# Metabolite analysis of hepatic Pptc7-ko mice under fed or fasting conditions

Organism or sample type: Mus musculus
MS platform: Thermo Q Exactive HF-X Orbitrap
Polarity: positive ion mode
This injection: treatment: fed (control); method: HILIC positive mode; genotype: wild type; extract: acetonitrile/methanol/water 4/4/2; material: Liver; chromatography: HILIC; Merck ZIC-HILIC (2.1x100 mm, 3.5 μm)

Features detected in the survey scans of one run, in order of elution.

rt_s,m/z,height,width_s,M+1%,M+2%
465,650.396,3.1e5,7,63,-
465,307.025,3.0e5,8,-,-
465,277.014,2.9e5,5,-,-
466,104.107,2.8e6,3,-,-
466,166.072,1.3e6,8,7,-
466,112.051,1.1e6,6,-,-
466,124.087,1.0e6,4,-,-
466,252.015,1.0e6,9,-,-
466,231.170,8.1e5,4,-,-
466,244.093,7.7e5,6,-,-
466,206.175,5.9e5,4,-,-
466,211.012,3.6e5,31,-,-
466,236.176,3.2e5,26,-,-
466,188.054,1.2e6,8,-,-
466,599.548,9.0e5,4,45,-
466,300.278,8.2e5,4,41,-
466,329.019,6.1e5,8,-,-
466,412.342,3.1e5,3,-,-
466,319.223,3.1e5,4,-,-
466,414.358,2.9e5,2,-,-
466,414.322,2.5e5,2,-,-
466,301.983,2.4e5,10,-,-
467,74.097,1.5e6,6,-,-
467,136.062,9.7e5,42,-,-
467,88.076,9.6e5,10,-,-
467,168.149,4.8e5,18,-,-
467,282.137,4.0e5,4,-,-
468,526.293,2.8e6,4,24,-
468,813.684,2.3e6,3,55,21
468,422.326,1.9e6,3,24,-
468,811.668,6.5e5,4,46,-
468,420.310,4.5e5,4,31,-
468,318.300,4.3e5,20,-,-
468,548.275,3.8e5,4,-,-
468,219.980,2.8e5,9,-,-
468,202.144,2.6e5,4,-,-
468,244.263,2.6e5,14,-,-
468,316.248,2.5e5,5,-,-
468,176.029,2.7e6,8,-,-
468,247.016,8.8e5,7,-,-
468,188.092,5.0e5,4,-,-
468,163.918,4.1e5,3,-,-
468,835.665,3.6e5,4,65,-
468,579.435,3.5e5,4,58,-
468,708.512,3.2e5,7,53,-
469,150.977,2.0e6,8,-,-
469,502.293,1.9e6,4,26,-
469,386.326,8.0e5,3,-,-
469,785.652,6.1e5,4,43,-
469,524.275,3.4e5,4,-,-
469,716.435,3.4e5,12,83,-
469,146.092,2.5e5,4,-,-
470,165.056,2.6e6,5,-,-
470,174.149,1.3e6,11,15,-
470,314.232,1.0e6,4,19,-
470,787.668,6.7e5,4,62,-
470,694.422,4.8e5,8,65,-
470,358.295,3.8e5,3,-,-
470,254.106,3.3e5,4,-,-
470,590.322,7.2e5,13,34,-
470,394.294,5.6e5,5,24,-
470,168.048,4.0e5,6,-,-
470,579.937,2.7e5,5,74,-
471,482.324,1.9e6,3,27,-
471,480.309,1.4e6,4,26,-
471,368.279,1.1e6,4,22,-
471,504.307,3.9e5,3,-,-
471,272.185,3.8e5,4,-,-
471,552.402,2.7e5,8,-,-
471,104.053,2.5e5,6,-,-
471,566.322,1.1e6,5,37,-
471,199.180,3.9e5,5,-,-
471,194.165,2.8e5,14,-,-
471,731.606,2.6e5,4,-,-
472,478.293,1.3e6,3,28,-
472,299.009,8.0e5,11,-,-
472,378.275,4.8e5,3,-,-
472,152.107,3.3e5,13,-,-
472,500.275,2.9e5,5,-,-
472,696.900,2.6e5,4,-,-
472,164.572,2.6e5,5,-,-
473,236.056,1.1e6,5,-,-
473,725.556,1.1e6,4,48,-
473,701.559,3.9e5,4,43,-
473,217.191,3.7e5,4,-,-
473,188.176,3.1e5,16,-,-
473,562.327,2.7e5,5,-,-
474,476.275,1.0e6,4,25,-
474,160.133,8.7e5,5,-,-
474,510.356,6.8e5,5,24,-
474,206.121,3.3e5,4,-,-
474,452.277,2.7e5,4,-,-
474,689.559,2.7e5,3,-,-
474,344.279,1.5e6,3,19,-
474,107.967,9.9e5,4,-,-
474,558.295,3.3e5,5,27,-
474,218.989,2.8e5,4,-,-
474,285.018,2.7e5,5,-,-
475,185.165,1.8e6,5,13,-
475,534.296,1.4e6,3,28,-
475,203.015,1.3e6,5,-,-
475,600.326,1.0e6,4,35,8
475,226.093,1.0e6,3,-,-
475,194.121,9.0e5,5,-,-
475,594.308,7.5e5,4,33,-
475,120.966,6.3e5,10,-,-
475,342.264,6.1e5,3,19,-
475,206.152,5.6e5,4,-,-
475,361.273,5.2e5,3,38,-
475,603.298,5.0e5,4,-,-
475,578.330,4.0e5,4,43,-
475,271.973,3.6e5,7,-,-
475,616.289,3.2e5,4,-,-
475,206.027,3.0e5,9,-,-
475,363.955,3.0e5,6,-,-
475,721.390,3.0e5,6,85,-
475,288.160,2.9e5,6,-,-
475,263.031,2.9e5,8,-,-
475,287.993,2.7e5,6,-,-
475,624.324,2.7e5,4,-,-
476,481.400,3.0e6,4,34,7
476,494.324,1.4e6,4,26,-
476,281.952,4.8e5,7,-,-
476,516.306,4.4e5,4,-,-
476,228.022,3.2e5,8,-,-
476,107.967,1.0e6,4,-,-
476,202.969,8.5e5,10,-,-
476,249.181,4.3e5,5,-,-
477,262.981,2.4e6,8,7,-
477,344.984,1.1e6,7,-,-
477,284.972,8.5e5,8,-,-
477,351.001,8.3e5,8,-,-
477,304.008,5.8e5,7,-,-
477,433.004,4.2e5,7,-,-
477,366.975,2.6e5,8,-,-
477,165.106,3.0e6,4,7,4
477,566.322,2.0e6,3,31,-
477,590.321,1.2e6,3,33,-
477,247.004,9.2e5,7,19,15
477,570.354,5.0e5,3,31,-
477,324.111,4.9e5,3,-,-
477,738.447,3.9e5,7,60,-
477,426.987,3.8e5,6,-,-
477,329.007,3.7e5,6,-,-
477,323.040,2.5e5,10,-,-
478,149.645,3.6e5,4,-,-
478,150.546,3.4e5,4,-,-
478,420.970,2.5e5,6,-,-
479,151.094,1.3e6,5,-,-
479,72.081,1.0e6,6,-,-
479,151.092,4.0e5,5,-,-
479,148.079,1.5e6,8,7,-
479,88.087,1.3e6,4,-,-
479,99.092,1.1e6,6,-,-
479,229.191,7.7e5,7,13,-
479,328.248,5.1e5,3,-,-
479,184.056,4.7e5,3,-,-
479,708.511,3.4e5,4,-,-
479,482.360,2.9e5,4,-,-
480,316.248,3.3e6,3,19,-
480,82.945,8.0e5,10,-,-
480,386.290,6.0e5,3,-,-
480,326.232,3.6e5,3,-,-
480,238.147,2.9e5,4,-,-
480,197.960,2.8e5,5,-,-
480,760.461,2.7e5,7,66,-
480,80.948,1.9e6,10,-,-
480,121.975,7.1e5,10,-,-
480,384.274,5.3e5,3,24,-
480,105.037,3.9e5,6,-,-
480,73.077,3.3e5,5,-,-
480,214.942,3.3e5,8,-,-
480,400.342,3.2e5,11,28,-
480,198.862,3.1e5,8,-,-
480,398.326,3.0e5,10,30,-
480,196.865,2.9e5,9,-,-
480,263.175,2.9e5,5,-,-
480,216.981,2.8e5,10,-,-
480,123.972,2.8e5,10,-,-
480,426.357,2.7e5,10,-,-
480,147.113,2.6e5,4,-,-
481,319.136,1.4e6,6,12,-
481,96.922,4.9e5,10,-,-
481,184.073,4.4e5,7,-,-
481,361.273,3.3e5,3,-,-
482,156.984,5.2e5,7,-,-
482,198.010,1.3e6,7,8,30
482,314.181,5.9e5,5,10,-
482,251.175,3.4e5,5,-,-
482,266.186,3.3e5,4,-,-
483,220.118,1.9e6,6,-,-
483,552.402,6.3e5,3,26,-
483,300.217,4.4e5,3,-,-
483,713.066,4.4e5,3,-,-
483,711.069,3.7e5,4,-,-
483,715.063,3.6e5,3,-,-
483,590.321,3.4e5,4,-,-
483,302.232,3.1e5,3,-,-
484,442.353,9.4e5,4,27,-
484,550.386,3.1e5,3,-,-
